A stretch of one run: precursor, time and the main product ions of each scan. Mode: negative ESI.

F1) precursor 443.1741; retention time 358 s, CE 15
dominant (above 33% of base peak): 443.173
intermediate (8-33%): 413.163
minor (below 8%): 95.013; 96.959; 97.066; 98.954; 113.027; 149.905; 154.995; 178.050; 181.158; 193.034; 205.161; 209.121; 219.101; 249.154; 267.162; 269.079; 271.192; 276.269; 302.137; 307.090; 314.970; 334.173; 376.209; 383.150; 414.166; 425.173

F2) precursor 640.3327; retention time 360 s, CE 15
dominant (above 33% of base peak): 563.164; 594.175; 595.172; 596.187; 640.331
intermediate (8-33%): 95.013; 116.931; 126.944; 212.952; 241.099; 266.956; 320.006; 425.143; 438.145; 488.225; 492.283; 511.146; 531.125; 535.158; 538.802; 541.259; 543.273; 565.074; 565.165; 574.266; 595.186; 597.178; 623.188

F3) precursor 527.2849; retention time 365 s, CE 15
dominant (above 33% of base peak): 272.131; 527.285
intermediate (8-33%): 59.016; 83.012; 113.026; 117.021; 180.033; 184.953; 228.100; 232.969; 234.987; 240.025; 255.174; 283.193; 293.138; 293.966; 303.192; 304.078; 351.218; 353.095; 355.251; 364.083; 376.024; 451.227; 461.134; 461.145; 462.278; 481.134

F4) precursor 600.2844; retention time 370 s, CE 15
dominant (above 33% of base peak): 600.284
minor (below 8%): 96.960

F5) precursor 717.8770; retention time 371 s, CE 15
dominant (above 33% of base peak): 175.124; 180.115; 197.007; 223.093; 269.159; 299.927; 307.150; 383.158; 411.204; 422.915; 438.077; 477.245; 539.251; 586.779; 607.812; 613.423; 650.352; 669.865; 694.871; 717.870
intermediate (8-33%): 165.986; 180.072; 201.065; 233.082; 474.169; 598.134; 645.644; 710.378

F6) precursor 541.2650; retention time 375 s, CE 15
dominant (above 33% of base peak): 541.265
minor (below 8%): 85.030; 113.025; 247.170; 275.202; 335.223; 365.234

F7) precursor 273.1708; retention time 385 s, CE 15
dominant (above 33% of base peak): 159.046
intermediate (8-33%): 135.045; 145.030; 146.038; 160.049; 161.061; 187.040; 230.119
minor (below 8%): 109.026; 117.034; 122.038; 129.035; 131.050; 134.025; 136.049; 142.042; 158.039; 187.059; 188.046; 188.075; 191.072; 202.086; 231.123; 255.160

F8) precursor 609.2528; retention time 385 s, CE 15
dominant (above 33% of base peak): 142.966; 170.963; 272.126; 335.224; 459.055; 475.255; 562.234; 564.267; 565.197; 577.854
intermediate (8-33%): 71.013; 172.976; 198.954; 231.161; 238.924; 249.149; 257.166; 302.170; 352.088; 367.110; 407.279; 445.064; 529.127; 544.285; 563.352; 565.269; 566.209; 566.313

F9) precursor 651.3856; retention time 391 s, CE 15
dominant (above 33% of base peak): 651.387
minor (below 8%): 83.013; 100.040; 202.074; 231.996; 326.107; 391.290; 543.425; 576.349; 608.342; 609.380

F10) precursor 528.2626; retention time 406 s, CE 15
dominant (above 33% of base peak): 96.960; 447.295; 448.303; 528.262
intermediate (8-33%): 193.085; 353.234; 430.294; 446.292; 449.310
minor (below 8%): 113.023; 149.139; 208.104; 223.095; 294.731; 298.226; 307.198; 352.218; 367.153; 384.288; 387.310; 403.304; 441.142; 450.309; 463.237; 481.245; 481.296; 483.267; 484.259

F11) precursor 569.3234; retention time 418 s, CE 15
dominant (above 33% of base peak): 189.974; 275.027; 488.723; 489.168; 489.272
intermediate (8-33%): 488.554; 488.687; 488.814; 489.002; 489.097; 489.738; 489.836; 490.009; 490.466; 491.058; 569.324
minor (below 8%): 113.023; 126.011; 128.096; 392.287; 488.510; 489.366; 489.912; 490.564; 491.200; 491.656; 511.293; 512.299

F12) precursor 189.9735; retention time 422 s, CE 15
dominant (above 33% of base peak): 175.113

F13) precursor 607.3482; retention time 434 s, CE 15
dominant (above 33% of base peak): 607.348
minor (below 8%): 55.017; 85.031; 113.021; 113.025; 116.927; 154.978; 162.984; 167.093; 182.939; 264.727; 307.942; 422.169; 425.310; 445.306; 462.470; 469.169; 491.208; 493.221; 493.234; 494.231; 495.214; 496.219; 499.288; 522.274; 524.305; 528.582; 584.102

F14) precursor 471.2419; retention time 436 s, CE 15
dominant (above 33% of base peak): 471.242
minor (below 8%): 96.960

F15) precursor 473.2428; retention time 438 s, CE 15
dominant (above 33% of base peak): 473.237; 473.248
intermediate (8-33%): 79.956; 96.960; 98.955; 279.165; 337.257; 399.254; 427.266
minor (below 8%): 171.010; 223.171; 235.211; 254.930; 261.998; 279.193; 279.206; 279.233; 286.221; 293.104; 297.681; 313.133; 315.044; 328.272; 337.245; 400.259; 413.102; 429.111; 451.053

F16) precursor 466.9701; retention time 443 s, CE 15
dominant (above 33% of base peak): 113.025; 293.211; 331.154
intermediate (8-33%): 65.907; 96.961; 103.005; 114.022; 129.021; 174.032; 175.025; 194.041; 229.079; 232.917; 253.219; 258.216; 259.094; 287.128; 289.213; 291.193; 321.135; 353.130; 356.873; 368.231; 399.982; 400.967; 421.831; 423.268; 429.370

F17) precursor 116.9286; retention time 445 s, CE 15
dominant (above 33% of base peak): 99.925; 116.928
intermediate (8-33%): 75.934; 100.129; 100.137
minor (below 8%): 53.911; 72.915; 75.978; 100.926; 101.925

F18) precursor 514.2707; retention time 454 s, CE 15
dominant (above 33% of base peak): 432.312; 433.316; 514.270
intermediate (8-33%): 389.326; 434.321
minor (below 8%): 74.025; 96.960; 387.308; 388.325; 435.320

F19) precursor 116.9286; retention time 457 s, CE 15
dominant (above 33% of base peak): 99.926; 116.929
intermediate (8-33%): 98.070

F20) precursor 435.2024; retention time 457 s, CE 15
dominant (above 33% of base peak): 84.062; 100.933; 293.178; 298.228; 303.159; 369.170; 389.266; 390.278; 391.290
intermediate (8-33%): 156.055; 160.054; 165.055; 172.990; 184.020; 196.181; 234.065; 239.109; 243.877; 253.143; 257.104; 309.043; 317.225; 323.198; 325.253; 355.264; 365.275; 370.239; 371.208

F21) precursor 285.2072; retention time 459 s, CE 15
dominant (above 33% of base peak): 98.954; 99.926; 109.031; 132.905; 139.113; 149.909; 154.003; 165.981; 187.045; 193.001; 201.090; 204.030; 216.168; 241.181; 241.191; 243.049; 243.101; 243.200; 246.082; 254.016; 267.795

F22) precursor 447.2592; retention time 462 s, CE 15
dominant (above 33% of base peak): 64.027; 96.959; 235.168; 249.144; 263.833; 272.231; 274.145; 277.854; 293.201; 312.800; 322.723; 333.165; 371.040
intermediate (8-33%): 86.977; 101.924; 131.959; 181.160; 199.099; 207.102; 221.049; 256.101; 283.858; 306.842; 307.227; 323.058; 369.097; 403.213; 431.102

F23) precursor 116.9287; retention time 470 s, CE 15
dominant (above 33% of base peak): 99.923; 99.927; 116.928
intermediate (8-33%): 100.124

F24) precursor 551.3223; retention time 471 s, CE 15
dominant (above 33% of base peak): 113.023; 113.994; 152.999; 221.022; 255.234; 483.283; 484.274; 486.314; 551.328
intermediate (8-33%): 116.931; 153.066; 168.872; 238.061; 242.871; 287.358; 340.169; 375.288; 379.242; 410.150; 416.274; 427.454; 445.210; 483.294; 485.969; 489.317; 507.290; 508.253

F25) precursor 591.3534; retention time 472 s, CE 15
dominant (above 33% of base peak): 113.025; 127.051; 138.909; 251.063; 298.081; 381.041; 389.267; 425.181; 456.084; 457.254; 457.265; 458.880; 475.216; 522.119; 525.271; 591.356
intermediate (8-33%): 180.976; 252.918; 293.180; 364.160; 389.980; 391.080; 412.249; 441.923; 474.112; 481.173; 565.166; 591.345

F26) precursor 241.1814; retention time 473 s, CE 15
dominant (above 33% of base peak): 52.025; 113.060; 118.013; 148.899; 150.918; 174.955; 222.861; 223.172; 223.177; 226.773

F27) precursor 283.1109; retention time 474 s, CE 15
dominant (above 33% of base peak): 267.079; 283.112
intermediate (8-33%): 251.047; 252.059; 268.081
minor (below 8%): 99.925; 116.927; 131.900; 139.111; 221.193; 238.896; 250.195; 251.053; 255.070; 256.195; 265.179; 265.189; 265.826; 266.183; 269.087

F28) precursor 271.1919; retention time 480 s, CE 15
dominant (above 33% of base peak): 99.925; 134.010; 138.910; 139.951; 140.879; 164.012; 169.161; 204.083; 226.806

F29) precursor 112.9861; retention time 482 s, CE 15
dominant (above 33% of base peak): 99.926
intermediate (8-33%): 63.436; 79.155

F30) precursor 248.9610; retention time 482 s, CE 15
dominant (above 33% of base peak): 61.932; 116.931; 143.898; 167.109; 184.002; 219.041; 220.105
intermediate (8-33%): 220.050

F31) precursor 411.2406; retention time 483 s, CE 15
dominant (above 33% of base peak): 122.026; 141.092; 178.886; 200.031; 206.898; 209.963; 226.031; 231.066; 237.018; 272.032; 278.218; 300.812; 305.143; 367.160; 367.287; 411.242
intermediate (8-33%): 116.928; 119.015; 161.887; 167.859; 212.076; 230.939; 274.891; 307.780; 325.185; 331.215; 395.102

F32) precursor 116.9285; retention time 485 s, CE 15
dominant (above 33% of base peak): 99.925
intermediate (8-33%): 69.066; 90.104; 99.929; 100.925; 102.098; 116.928
minor (below 8%): 82.088

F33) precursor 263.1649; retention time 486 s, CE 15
dominant (above 33% of base peak): 96.959
intermediate (8-33%): 96.008; 127.051; 129.879; 145.060; 196.872; 224.004; 248.822

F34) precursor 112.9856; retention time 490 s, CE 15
dominant (above 33% of base peak): 99.926
intermediate (8-33%): 97.929

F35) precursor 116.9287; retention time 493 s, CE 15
dominant (above 33% of base peak): 99.926; 100.926; 116.927
intermediate (8-33%): 57.284

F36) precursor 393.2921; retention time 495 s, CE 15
dominant (above 33% of base peak): 184.182; 285.246; 293.172; 325.184; 326.185; 327.200
intermediate (8-33%): 143.961; 146.925; 169.123; 171.102; 183.011; 183.017; 185.013; 192.933; 199.102; 221.081; 248.823; 254.243; 325.197; 326.196; 345.237; 350.245; 370.381

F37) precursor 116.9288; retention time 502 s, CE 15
dominant (above 33% of base peak): 99.926
intermediate (8-33%): 100.928; 116.930
minor (below 8%): 116.926

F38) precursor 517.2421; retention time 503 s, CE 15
dominant (above 33% of base peak): 449.253; 450.257
intermediate (8-33%): 517.243
minor (below 8%): 95.013; 113.024; 285.844; 300.814; 358.884; 431.244; 451.266; 473.855; 505.673

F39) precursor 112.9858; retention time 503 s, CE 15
dominant (above 33% of base peak): 99.923; 99.928; 103.621
intermediate (8-33%): 54.176; 91.148; 97.933

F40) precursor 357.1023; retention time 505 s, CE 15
dominant (above 33% of base peak): 58.072; 81.973; 84.940; 92.940; 94.960; 96.019; 99.926; 110.101; 116.930; 118.992; 125.098; 129.901; 166.018; 186.155; 202.069; 215.956; 216.138; 217.035; 222.997; 250.831; 257.212; 260.708; 285.718; 291.198; 325.901; 326.853; 335.856; 357.101

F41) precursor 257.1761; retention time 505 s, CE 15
dominant (above 33% of base peak): 83.049; 91.936; 99.924; 102.936; 116.929; 116.962; 125.935; 152.869; 168.860; 183.858

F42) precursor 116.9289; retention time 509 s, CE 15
dominant (above 33% of base peak): 99.926; 116.928
intermediate (8-33%): 101.924
minor (below 8%): 100.929

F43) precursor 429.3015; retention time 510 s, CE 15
dominant (above 33% of base peak): 89.954; 111.082; 112.986; 206.899; 232.830; 266.794; 283.006; 284.998; 316.765; 401.288; 411.292; 429.307
intermediate (8-33%): 116.127; 153.882; 159.893; 187.926; 208.852; 235.204; 250.897; 385.240

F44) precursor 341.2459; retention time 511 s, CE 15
dominant (above 33% of base peak): 159.047; 183.017; 184.016; 184.033; 198.033; 206.898; 306.797
intermediate (8-33%): 99.927; 138.891; 151.110; 154.933; 200.174; 206.034; 209.080; 226.824; 234.832; 234.842; 258.879; 297.157; 297.183; 297.238; 324.174; 324.237

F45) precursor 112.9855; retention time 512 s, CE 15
dominant (above 33% of base peak): 99.926
intermediate (8-33%): 100.043

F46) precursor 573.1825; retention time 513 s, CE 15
dominant (above 33% of base peak): 573.184
intermediate (8-33%): 138.911; 479.202; 509.206; 510.208
minor (below 8%): 110.023; 149.001; 169.856; 209.874; 232.832; 242.984; 243.162; 258.929; 267.184; 291.199; 329.180; 360.814; 379.716; 415.710; 459.358; 467.669; 470.789; 475.079; 475.351; 509.219; 519.033; 528.736; 568.784

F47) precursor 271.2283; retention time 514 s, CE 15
dominant (above 33% of base peak): 126.009; 130.872; 138.909; 150.054; 159.896; 193.077; 196.976; 211.057; 228.043; 228.894; 256.038

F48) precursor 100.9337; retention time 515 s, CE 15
dominant (above 33% of base peak): 64.386; 81.497
intermediate (8-33%): 90.866

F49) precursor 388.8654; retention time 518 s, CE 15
dominant (above 33% of base peak): 225.912; 227.910
intermediate (8-33%): 99.926; 134.895; 136.892; 189.936; 226.912; 228.911; 246.884; 353.897; 388.865
minor (below 8%): 95.014; 100.924; 116.928; 118.900; 123.008; 135.896; 209.918; 210.918; 211.913; 230.889; 241.904; 247.884; 269.960; 352.902; 354.897; 355.893; 372.370

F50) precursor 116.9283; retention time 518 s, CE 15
dominant (above 33% of base peak): 99.926
intermediate (8-33%): 100.924; 101.926; 116.930
minor (below 8%): 101.932

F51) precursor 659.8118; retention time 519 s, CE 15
dominant (above 33% of base peak): 102.934; 135.083; 238.932; 252.895; 261.830; 292.025; 320.928; 332.866; 335.904; 358.841; 370.868; 417.924; 430.714; 437.798; 443.831; 483.703; 500.853; 506.907; 522.803; 584.718; 607.827; 659.820

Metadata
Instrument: Waters SYNAPT G2-S
